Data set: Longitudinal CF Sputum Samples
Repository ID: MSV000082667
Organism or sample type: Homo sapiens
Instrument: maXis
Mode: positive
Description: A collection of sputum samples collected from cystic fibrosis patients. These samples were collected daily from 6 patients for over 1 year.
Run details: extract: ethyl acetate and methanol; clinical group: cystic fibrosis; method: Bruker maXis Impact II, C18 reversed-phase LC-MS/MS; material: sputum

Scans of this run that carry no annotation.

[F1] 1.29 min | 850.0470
146.0599 76; 249.0501 72; 262.0954 84; 461.7804 56; 501.7025 63; 503.2502 70;
598.2372 58; 678.6716 79; 689.2559 71; 692.9742 69; 713.8920 60; 728.9128 109;
807.9995 1000; 808.9985 213

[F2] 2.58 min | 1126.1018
170.0608 38; 188.0703 544; 205.0955 1000; 206.0242 40; 206.0992 106; 607.2435 54;
762.5175 52; 832.3702 37; 890.2700 41; 922.0190 267; 923.0175 37; 1101.8632 45;
1124.1982 41; 1124.4911 48

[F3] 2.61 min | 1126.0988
146.0597 91; 188.0692 1000; 189.0754 53; 205.0956 899; 206.1022 190; 490.2624 51;
527.2493 58; 611.2783 58; 613.2286 51; 684.2757 75; 883.8210 62; 922.0127 430;
923.0010 57; 944.0013 51

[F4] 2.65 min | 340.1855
110.0718 1000; 129.1024 155; 132.1475 90; 136.0738 308; 137.0796 99; 185.0988 86;
205.1322 86; 226.1248 98; 263.1440 86; 268.1786 79; 273.1341 103; 301.1359 111;
302.1252 111; 338.1600 127

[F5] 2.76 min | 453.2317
110.0689 221; 120.0792 281; 129.1027 413; 130.0630 130; 136.0747 1000; 137.0779 105;
143.1192 113; 159.1115 109; 173.1285 339; 197.1357 103; 209.1050 150; 229.1545 120;
253.1217 103; 271.1540 113

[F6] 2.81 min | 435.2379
110.0702 191; 129.1006 316; 140.0709 211; 182.0823 285; 195.0738 157; 203.0690 230;
203.1038 1000; 211.1400 244; 231.0978 544; 244.1665 230; 325.1857 195; 341.1878 178;
358.2084 226; 396.2262 218

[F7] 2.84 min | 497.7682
110.0724 367; 129.0988 1000; 155.0795 417; 213.0865 355; 215.1366 529; 227.1060 445;
240.1354 958; 243.1336 604; 260.1956 493; 268.1390 746; 279.1322 612; 286.1514 348;
369.1748 569; 399.2347 701

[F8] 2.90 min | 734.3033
129.1019 466; 198.0895 98; 226.1158 249; 229.1561 130; 244.1273 432; 344.1213 86;
355.1577 164; 362.1389 269; 373.1673 188; 585.2588 104; 603.2651 124; 605.2589 97;
732.3623 85; 734.3005 1000

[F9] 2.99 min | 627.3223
129.1025 119; 201.1233 137; 229.1551 146; 243.1111 110; 243.1345 103; 269.1670 115;
483.2166 103; 497.2356 126; 511.2060 107; 561.2816 232; 607.2581 163; 624.3746 149;
625.3104 163; 627.3198 1000

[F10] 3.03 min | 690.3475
185.1279 163; 251.1031 324; 268.1289 144; 279.0934 118; 373.2080 176; 399.1727 158;
417.1797 167; 435.1893 1000; 436.1910 206; 437.1963 152; 506.2250 248; 687.3702 112;
688.3456 155; 690.3490 162

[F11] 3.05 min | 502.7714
118.0850 660; 189.1207 1000; 200.1015 634; 201.1238 575; 215.1387 905; 229.1530 578;
243.1316 878; 263.1384 621; 299.1682 548; 313.1832 713; 399.7086 615; 400.2064 648;
408.7144 657; 500.3485 848

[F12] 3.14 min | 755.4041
201.1230 193; 230.1135 1000; 285.1567 255; 325.1476 224; 343.1981 552; 385.2189 302;
398.2367 211; 413.2125 516; 438.2355 296; 498.3004 526; 509.2714 403; 526.2970 921;
527.2994 438; 755.4033 660

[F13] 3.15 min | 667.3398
129.1013 144; 136.0760 65; 201.1271 98; 213.0843 134; 215.1405 168; 230.1133 1000;
231.1135 91; 240.1327 162; 243.1338 109; 279.0938 80; 297.1541 412; 325.1496 323;
326.1498 76; 665.3464 105

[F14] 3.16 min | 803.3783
311.1358 291; 371.1183 205; 415.2520 589; 472.2695 422; 555.2055 267; 559.2971 322;
560.3047 195; 573.2133 239; 650.2784 200; 658.3124 295; 668.2861 1000; 686.2996 672;
785.3616 237; 803.3777 943

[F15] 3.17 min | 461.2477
86.0961 562; 120.0819 469; 129.1006 512; 187.1091 365; 187.1447 595; 201.1248 1000;
215.1383 746; 216.0991 562; 229.1183 797; 242.1497 389; 243.1370 413; 249.1239 438;
458.3105 639; 459.3115 578

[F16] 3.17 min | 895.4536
263.1411 59; 413.2399 94; 483.2062 105; 500.2684 53; 527.2756 56; 617.3132 50;
650.2988 80; 665.3585 114; 676.3239 62; 693.3594 384; 694.3598 136; 782.4158 53;
893.4584 54; 895.4519 1000

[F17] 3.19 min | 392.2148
84.0810 248; 102.0537 281; 103.0550 179; 104.0519 173; 110.0723 518; 120.0793 654;
127.0863 626; 129.1034 245; 136.0741 1000; 143.1180 396; 175.0902 260; 189.1287 186;
209.1051 207; 229.1544 632

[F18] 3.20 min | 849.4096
110.0678 42; 187.1035 39; 201.1204 56; 274.1019 38; 320.1667 55; 348.1666 169;
502.2525 217; 504.2637 36; 560.2451 56; 561.2469 43; 661.2850 33; 808.0007 80;
831.3980 40; 849.4103 1000

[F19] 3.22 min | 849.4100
110.0701 39; 229.1497 64; 230.1123 59; 279.1354 39; 348.1648 124; 349.1696 42;
484.2408 51; 502.2512 164; 503.2523 78; 560.2444 92; 639.3099 55; 661.2867 44;
807.9967 134; 849.4108 1000

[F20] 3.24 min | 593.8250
129.1046 339; 171.1104 421; 187.1104 365; 201.1231 578; 203.1015 362; 229.1179 986;
229.1527 542; 230.1118 402; 249.1259 334; 535.2862 690; 591.3112 416; 591.3502 384;
592.2892 390; 593.8210 1000

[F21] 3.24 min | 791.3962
173.0910 92; 185.0905 73; 215.1392 108; 229.1524 138; 268.1292 106; 286.1749 208;
357.2138 185; 435.1905 1000; 436.1966 133; 437.1891 69; 506.2292 182; 788.3994 69;
789.4321 111; 791.3909 157

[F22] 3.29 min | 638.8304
136.0742 430; 187.1068 408; 201.1206 443; 215.1359 612; 229.1561 597; 240.1292 415;
279.0937 467; 357.1767 438; 360.1335 425; 382.2066 901; 414.2337 1000; 526.2973 501;
636.3018 609; 636.3739 433

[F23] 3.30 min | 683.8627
129.1002 130; 201.1215 66; 229.1566 112; 230.1142 112; 369.1754 64; 467.2582 65;
470.2942 170; 500.2334 63; 500.2787 56; 674.3679 80; 681.2977 55; 681.3676 98;
682.3057 89; 683.8630 1000

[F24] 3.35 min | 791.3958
173.0924 73; 185.0930 55; 251.1054 169; 268.1279 74; 286.1759 263; 357.2144 122;
417.1800 58; 435.1907 1000; 436.1894 221; 437.1890 109; 506.2266 209; 642.3372 55;
789.3962 66; 791.3964 295

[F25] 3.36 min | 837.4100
129.1043 112; 215.1019 132; 215.1376 135; 306.1439 116; 441.1714 156; 515.2490 265;
516.2467 120; 606.2513 98; 623.2766 146; 672.3251 133; 794.4069 164; 820.3818 263;
835.4182 154; 837.4080 1000

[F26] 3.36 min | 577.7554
101.0716 507; 102.0530 237; 120.0801 706; 166.0871 851; 185.1640 1000; 213.1595 624;
215.1379 337; 229.1163 313; 229.1529 395; 231.1155 277; 276.1352 323; 277.1176 744;
294.1446 373; 432.1389 406

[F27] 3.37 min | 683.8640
129.1013 61; 215.1360 84; 229.1544 191; 230.1110 143; 233.1460 89; 254.1541 62;
467.2586 114; 470.2923 136; 483.2187 74; 674.3645 130; 675.3734 98; 680.3400 71;
681.3291 65; 683.8631 1000

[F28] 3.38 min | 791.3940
173.0908 102; 215.1388 100; 229.1546 187; 233.0954 121; 251.1056 167; 286.1755 250;
302.1344 100; 357.2149 138; 435.1886 1000; 436.1868 208; 437.1904 115; 506.2295 200;
788.3934 115; 791.3947 420

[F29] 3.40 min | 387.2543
86.0969 1000; 110.0699 388; 120.0794 540; 129.1029 437; 136.0764 310; 159.0877 280;
173.1272 348; 201.1235 370; 212.1376 259; 215.1380 446; 245.1830 269; 253.1650 314;
263.1378 324; 387.2531 410

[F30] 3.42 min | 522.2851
86.0964 499; 120.0795 560; 129.1026 520; 132.1009 520; 136.0763 1000; 203.0827 544;
229.1156 518; 229.1525 663; 243.1333 609; 260.1078 823; 263.1403 791; 277.1186 467;
345.1935 561; 522.2861 616

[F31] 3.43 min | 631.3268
102.0533 370; 129.1032 681; 136.0724 333; 186.1223 288; 197.1287 536; 201.1221 448;
215.1387 1000; 229.1548 392; 235.1438 412; 240.0981 291; 242.1492 379; 243.1328 399;
258.1060 491; 350.1683 301

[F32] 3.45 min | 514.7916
110.0693 205; 116.0695 263; 120.0791 313; 201.1212 256; 215.1370 686; 229.1558 323;
231.1122 250; 231.1662 207; 243.1328 396; 286.1371 244; 286.1754 371; 313.1856 224;
458.2524 214; 514.7908 1000

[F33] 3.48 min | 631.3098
136.0735 355; 186.1240 391; 215.1369 365; 229.1196 397; 229.1528 486; 235.1422 375;
263.1383 865; 350.1680 1000; 389.1260 374; 410.2373 360; 449.2405 716; 500.2358 373;
629.3535 404; 629.4030 525

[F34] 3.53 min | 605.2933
86.0962 885; 120.0798 747; 129.1024 517; 187.1422 494; 197.1282 387; 200.1389 523;
201.1229 673; 215.1391 525; 228.1323 353; 229.1156 849; 242.1493 390; 263.1375 734;
343.1574 1000; 393.2158 403

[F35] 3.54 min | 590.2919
136.0742 468; 182.0804 1000; 201.1203 414; 215.1372 624; 229.1167 395; 229.1537 975;
239.1043 776; 293.1122 481; 357.1752 646; 392.2157 796; 421.2135 400; 439.2316 416;
588.3323 554; 590.2897 489

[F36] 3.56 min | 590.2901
86.0964 237; 129.1013 235; 132.1008 283; 136.0762 691; 182.0807 847; 215.1355 322;
229.1552 416; 239.1033 1000; 263.1375 418; 346.1215 467; 392.2170 247; 421.2192 231;
439.2276 554; 459.2082 239

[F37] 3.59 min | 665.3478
110.0720 280; 120.0812 521; 129.1003 381; 172.0717 393; 197.1265 377; 201.1225 345;
215.1377 1000; 217.0826 299; 242.1481 755; 243.1319 303; 293.1113 398; 319.1397 916;
376.1576 367; 665.3396 370

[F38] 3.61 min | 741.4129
215.1363 69; 231.1699 67; 263.1396 74; 270.1064 83; 398.1650 160; 400.2128 94;
497.2310 77; 500.2887 54; 511.2489 176; 582.3217 166; 610.3224 281; 611.3152 110;
628.3307 130; 741.4111 1000

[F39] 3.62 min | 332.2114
84.0818 218; 86.0973 305; 110.0704 584; 129.1011 383; 181.1045 168; 188.0691 226;
207.1209 219; 209.1031 179; 235.1181 1000; 236.1205 177; 237.0971 197; 242.1961 167;
306.1541 355; 330.1885 181

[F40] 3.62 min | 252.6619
84.0816 441; 85.0826 75; 86.0979 65; 101.1065 48; 103.0535 164; 111.0911 46;
120.0812 1000; 129.1027 586; 130.1013 73; 137.1076 47; 152.1444 96; 179.1585 70;
197.1661 101; 224.1758 129

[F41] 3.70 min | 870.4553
287.1326 70; 398.1664 387; 497.2336 256; 622.2814 134; 623.2833 70; 628.3278 1000;
629.3313 326; 630.3364 74; 640.2921 249; 721.3490 129; 722.3508 72; 739.3578 342;
740.3629 122; 870.4553 764

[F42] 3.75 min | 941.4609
211.1447 134; 374.2090 156; 411.2606 74; 475.2510 72; 503.2487 235; 504.2517 85;
531.2089 193; 560.2660 71; 574.3224 126; 703.3657 176; 741.3446 1000; 742.3464 366;
743.3516 123; 941.4604 783

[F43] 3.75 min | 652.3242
201.1226 190; 202.0816 221; 215.1382 259; 263.1413 208; 330.1665 216; 428.2452 222;
629.3342 656; 629.8326 486; 640.3092 270; 640.6483 253; 646.6453 440; 646.9767 192;
650.3731 195; 652.3193 1000

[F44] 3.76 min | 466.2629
86.0976 385; 110.0738 353; 120.0800 592; 136.0744 407; 143.1167 403; 157.1340 738;
166.0871 423; 201.1236 672; 235.1062 627; 240.1379 398; 281.1096 1000; 300.1583 419;
392.2310 412; 466.2594 920

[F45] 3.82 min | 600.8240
132.0992 291; 136.0734 411; 229.1168 351; 229.1539 1000; 297.1920 328; 333.6837 330;
358.1657 577; 359.1652 328; 382.2138 473; 444.2649 429; 471.2371 264; 472.2475 350;
535.2889 440; 569.3049 289

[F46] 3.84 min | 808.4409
229.1569 121; 448.2181 239; 449.2254 88; 470.2702 82; 473.2335 97; 473.2823 103;
501.2284 83; 698.8851 100; 804.4402 83; 805.4188 163; 805.9507 85; 806.3984 205;
806.8988 153; 808.4399 1000

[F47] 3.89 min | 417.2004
110.0711 911; 120.0816 491; 155.0896 349; 159.0901 382; 159.1114 239; 234.1366 300;
252.1456 677; 263.1384 1000; 278.1233 494; 295.1512 342; 363.1761 216; 389.1541 607;
406.1840 497; 407.1651 564

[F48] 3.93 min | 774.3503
201.1239 108; 231.0576 201; 273.0697 205; 326.1707 146; 360.1053 115; 388.0968 1000;
389.0979 149; 473.1868 485; 501.1828 961; 502.1869 191; 542.3130 103; 572.2174 756;
573.2205 231; 643.2498 151

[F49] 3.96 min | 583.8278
136.0745 310; 183.0768 441; 189.1216 737; 200.1012 817; 212.1005 456; 229.1518 1000;
325.1450 307; 398.2389 336; 413.2113 377; 453.2405 372; 526.2947 787; 581.3360 331;
581.6598 459; 581.9976 338

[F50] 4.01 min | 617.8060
202.0829 339; 215.1385 386; 229.1548 282; 230.0761 1000; 243.1329 736; 244.1353 201;
261.1469 207; 315.1625 202; 343.1601 596; 356.2162 270; 358.1601 222; 391.2377 410;
615.3451 824; 617.8036 415

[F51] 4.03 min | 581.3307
129.1036 142; 186.1220 129; 188.0692 112; 215.1366 116; 226.1161 127; 229.1528 185;
233.1499 224; 243.1434 152; 263.1407 147; 274.1158 103; 386.1801 103; 556.7862 103;
579.7512 131; 581.3304 1000

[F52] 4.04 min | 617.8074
120.0801 287; 132.1009 242; 159.0891 276; 215.1387 624; 229.1530 304; 230.0735 411;
243.1330 1000; 338.2053 222; 343.1638 284; 356.2154 551; 374.2292 309; 485.2577 348;
615.3471 333; 615.4037 203

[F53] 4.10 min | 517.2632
86.0974 520; 120.0813 358; 132.1032 529; 143.1162 371; 213.0871 316; 215.1374 1000;
233.1495 444; 235.1189 339; 245.1851 311; 258.1585 296; 279.1679 268; 287.1331 300;
293.1129 673; 398.1665 439

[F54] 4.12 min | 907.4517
230.0762 458; 272.1591 230; 289.1861 261; 343.1606 908; 418.2282 359; 434.1985 189;
490.2279 338; 548.2706 311; 565.3023 251; 619.2684 595; 776.3503 274; 864.4391 254;
890.4236 368; 907.4515 1000

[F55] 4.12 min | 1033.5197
182.0803 78; 215.1413 97; 516.3495 98; 628.3346 348; 629.3168 78; 629.3513 82;
630.3375 82; 741.4084 101; 762.3976 81; 803.3573 90; 902.4245 163; 903.4255 86;
1031.5515 94; 1033.5176 1000

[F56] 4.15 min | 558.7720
120.0823 314; 157.1325 354; 185.1286 646; 201.1238 215; 215.1402 404; 229.1561 616;
243.1349 557; 245.1839 299; 298.1406 226; 314.1682 937; 318.1774 293; 411.2271 228;
509.2345 461; 558.7704 1000

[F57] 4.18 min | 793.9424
229.1497 79; 247.1115 72; 263.1366 117; 289.1920 71; 564.2825 103; 659.3599 129;
662.2968 74; 677.3680 111; 727.8955 68; 789.4351 78; 790.4398 306; 791.4457 325;
792.4111 266; 793.9409 1000

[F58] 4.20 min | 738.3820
86.0970 214; 120.0790 174; 159.0924 196; 185.0916 174; 187.1124 169; 215.1397 210;
229.1523 410; 276.1331 203; 279.1725 224; 314.1474 199; 399.2267 188; 463.2514 1000;
464.2521 210; 512.3062 213

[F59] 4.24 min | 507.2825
86.0953 265; 120.0797 512; 129.1032 183; 160.0953 119; 166.0830 191; 183.1130 194;
200.1363 630; 201.1227 1000; 202.1241 146; 229.1177 208; 235.1064 158; 243.1521 117;
282.1779 117; 302.1526 187

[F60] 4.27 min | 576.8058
120.0794 603; 145.0989 327; 205.0955 292; 217.1305 403; 219.1462 543; 229.1183 519;
245.1252 521; 247.1427 342; 265.1524 260; 300.1571 626; 334.1439 698; 362.2044 1000;
363.2064 385; 447.2175 307

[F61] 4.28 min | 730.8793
202.0815 260; 259.1024 393; 263.1369 163; 344.1913 213; 372.1834 356; 373.1847 123;
415.2542 601; 429.2050 135; 504.2765 256; 562.3213 140; 571.3371 270; 572.3450 119;
722.3656 203; 730.8787 1000

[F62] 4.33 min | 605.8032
86.0976 250; 120.0801 1000; 129.1033 208; 201.1239 387; 215.1370 224; 227.1747 295;
228.1335 251; 229.1539 398; 263.1379 318; 286.1361 427; 313.1501 408; 428.2809 217;
539.2455 225; 591.3530 241

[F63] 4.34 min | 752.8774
159.0919 110; 229.1541 1000; 263.1361 105; 286.1636 137; 415.2138 217; 457.2635 112;
482.3005 153; 749.0394 217; 749.3799 298; 749.7004 118; 749.8890 146; 750.3619 162;
750.4116 188; 752.8772 218

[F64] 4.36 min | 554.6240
86.0958 395; 120.0790 484; 165.1024 181; 166.0867 227; 202.0841 219; 213.1586 202;
229.1537 836; 230.0771 991; 243.1292 215; 276.1340 1000; 279.1718 321; 343.1583 178;
389.2160 225; 433.2159 188

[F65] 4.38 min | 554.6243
120.0800 562; 165.1010 199; 184.0692 105; 229.1523 353; 230.0786 302; 248.1386 110;
259.1083 160; 276.1331 1000; 277.1348 146; 279.1687 420; 281.1121 118; 343.1593 118;
389.2176 253; 517.3140 139

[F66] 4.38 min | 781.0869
200.1370 642; 228.1302 646; 229.1545 179; 245.1860 181; 263.1406 226; 500.2758 206;
705.0419 791; 705.3723 1000; 705.7101 494; 706.0491 189; 778.4150 226; 778.9087 270;
779.4376 310; 781.0808 308

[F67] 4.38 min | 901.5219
415.2176 536; 416.2217 131; 500.2990 130; 510.2949 170; 528.3017 675; 529.3049 217;
613.3920 122; 623.3757 100; 641.3881 452; 642.3876 127; 657.3447 163; 770.4254 401;
771.4354 146; 901.5225 1000

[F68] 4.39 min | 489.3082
120.0813 1000; 121.0845 186; 130.0636 167; 146.0974 201; 159.0892 379; 169.1358 197;
183.1114 193; 187.0872 186; 197.1281 170; 201.1246 172; 216.1143 188; 229.1548 340;
263.1371 215; 302.1502 176

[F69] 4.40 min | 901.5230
243.1333 85; 415.2171 383; 500.3076 80; 510.2899 165; 528.3009 650; 529.3008 193;
613.3939 99; 641.3854 340; 642.3901 96; 657.3368 131; 752.4232 78; 770.4284 333;
771.4408 120; 901.5201 1000

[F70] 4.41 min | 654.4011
86.0978 234; 159.0916 352; 200.1385 242; 201.1213 235; 229.1154 631; 230.1131 191;
242.1435 187; 243.1713 196; 342.2028 1000; 343.2032 283; 413.2841 195; 441.2689 396;
539.2625 190; 652.3386 227

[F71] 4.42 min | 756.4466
169.1332 446; 197.1300 309; 214.1564 172; 215.1393 186; 245.1825 161; 298.1759 282;
310.2063 203; 360.2078 147; 397.2438 201; 398.2423 144; 425.2408 230; 426.2422 146;
556.3347 1000; 557.3345 178

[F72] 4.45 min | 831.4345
129.1057 58; 157.0984 61; 271.1425 63; 365.2255 69; 466.2652 58; 546.2927 72;
600.2890 68; 663.2787 59; 827.9719 84; 828.3645 83; 828.4718 72; 828.9261 85;
829.5156 76; 831.4347 1000

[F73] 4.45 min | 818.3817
120.0803 108; 159.0956 157; 187.1442 93; 215.1398 231; 231.1711 128; 489.2333 102;
554.2867 104; 557.3281 450; 572.2935 139; 685.3836 112; 741.3609 96; 810.8754 98;
816.4717 159; 818.3801 1000

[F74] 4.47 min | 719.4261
229.1512 266; 246.0896 407; 358.2145 184; 359.1733 1000; 360.1802 174; 360.2102 225;
458.2419 247; 472.2549 549; 571.3239 670; 572.3275 282; 600.3406 186; 717.4183 606;
717.7466 360; 719.4249 459

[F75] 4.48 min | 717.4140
229.1543 317; 246.0910 428; 341.2200 181; 358.2146 162; 359.1726 582; 440.2843 167;
458.2360 174; 471.2917 250; 472.2554 734; 554.2963 229; 571.3249 933; 572.3265 150;
600.3420 186; 717.4172 1000

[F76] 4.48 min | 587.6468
120.0804 469; 132.0989 264; 197.0909 329; 214.1185 597; 215.1357 736; 229.1501 390;
245.1313 289; 263.1380 1000; 276.1344 407; 329.1441 780; 397.2070 750; 517.3182 274;
522.2980 363; 587.6448 671

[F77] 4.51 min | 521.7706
120.0811 1000; 121.0835 84; 213.0850 59; 217.1361 188; 245.1297 176; 250.1273 72;
263.1382 127; 267.1314 76; 270.1923 51; 279.1709 113; 396.1921 52; 417.2658 141;
418.2632 56; 512.7619 123

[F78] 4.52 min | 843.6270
229.1562 409; 276.1236 311; 515.2591 238; 562.3317 225; 799.8815 240; 838.4396 230;
839.4404 560; 839.9510 785; 840.4627 601; 840.9557 235; 841.4147 941; 841.7457 260;
841.9197 586; 843.6240 1000

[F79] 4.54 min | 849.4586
249.1242 139; 279.1341 109; 356.2148 96; 475.2533 210; 552.3409 206; 558.2141 86;
574.2934 334; 790.9159 91; 808.0009 142; 815.4788 188; 845.9451 99; 846.4489 135;
846.9420 130; 849.4548 1000

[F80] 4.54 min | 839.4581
120.0791 97; 196.0956 86; 229.1550 195; 344.1792 108; 440.2122 128; 539.2789 189;
540.2856 87; 542.2338 99; 770.4733 83; 836.3799 89; 836.6985 83; 837.3718 113;
837.4440 107; 839.4543 1000

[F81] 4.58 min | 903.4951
342.2035 83; 413.2740 114; 414.2690 68; 441.2705 180; 477.2674 397; 560.3419 97;
588.3397 207; 589.3359 100; 589.3741 73; 658.8381 91; 715.3641 86; 740.4332 85;
840.4583 83; 903.4911 1000

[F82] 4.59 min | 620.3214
120.0792 351; 207.1115 1000; 208.1162 132; 228.1343 216; 229.1561 208; 235.1052 631;
263.1380 115; 293.1882 119; 302.1587 113; 342.2093 124; 359.1657 159; 392.2620 126;
417.2351 181; 564.3057 231

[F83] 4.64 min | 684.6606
110.0795 69; 120.0812 78; 203.0639 113; 229.1016 101; 229.1530 257; 247.1109 1000;
248.1110 122; 249.1067 79; 263.1380 247; 342.2046 107; 456.2944 85; 463.1564 78;
634.6498 83; 671.8169 68

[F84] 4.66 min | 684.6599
86.0968 222; 110.0686 164; 120.0793 136; 175.0693 119; 215.1391 124; 227.1715 113;
229.1202 134; 229.1530 585; 247.1104 1000; 249.1236 124; 263.1402 465; 455.2826 135;
554.3597 203; 603.2839 112

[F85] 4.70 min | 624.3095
120.0803 68; 185.1644 189; 213.1599 104; 215.1362 30; 247.1098 1000; 248.1122 151;
328.1841 34; 430.2378 31; 487.2501 35; 487.7575 71; 529.2099 59; 531.2381 33;
622.0349 54; 624.3063 60

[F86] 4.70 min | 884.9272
229.1537 193; 306.1266 95; 326.2098 132; 349.1525 100; 363.1489 201; 448.2182 127;
547.2837 86; 796.8851 185; 797.3804 170; 813.4081 85; 832.4204 102; 832.8919 96;
881.9578 111; 884.9255 1000

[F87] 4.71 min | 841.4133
120.0794 181; 349.1528 220; 381.1734 250; 412.2299 161; 440.2153 390; 448.2156 246;
494.2592 170; 539.2801 704; 540.2808 360; 571.3054 168; 703.8455 198; 796.8826 270;
839.4471 282; 841.4087 1000

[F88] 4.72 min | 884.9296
229.1542 75; 258.1061 55; 306.1331 60; 329.1476 55; 349.1550 94; 363.1549 185;
434.1831 77; 448.2245 101; 796.8802 65; 797.3925 101; 832.4090 182; 832.9102 130;
875.9295 60; 884.9248 1000

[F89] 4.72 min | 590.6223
120.0782 260; 177.0909 305; 201.1172 236; 212.0985 180; 219.1449 174; 229.1181 1000;
230.1178 208; 231.1714 170; 342.2047 602; 343.2074 301; 349.1486 591; 441.2704 246;
442.2657 560; 478.1696 146

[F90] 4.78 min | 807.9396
189.1259 39; 229.1525 1000; 230.1568 128; 328.2199 40; 387.7150 45; 399.2256 48;
644.3361 67; 679.8717 51; 693.8774 123; 694.3650 96; 701.3596 56; 715.3799 42;
802.1825 41; 803.7636 43

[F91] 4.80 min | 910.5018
169.1356 305; 229.1551 603; 373.1490 215; 425.2731 696; 458.2372 230; 486.2316 1000;
487.2373 199; 583.2776 113; 584.2872 133; 654.3577 335; 682.3558 648; 683.3687 181;
906.9205 150; 908.9152 118
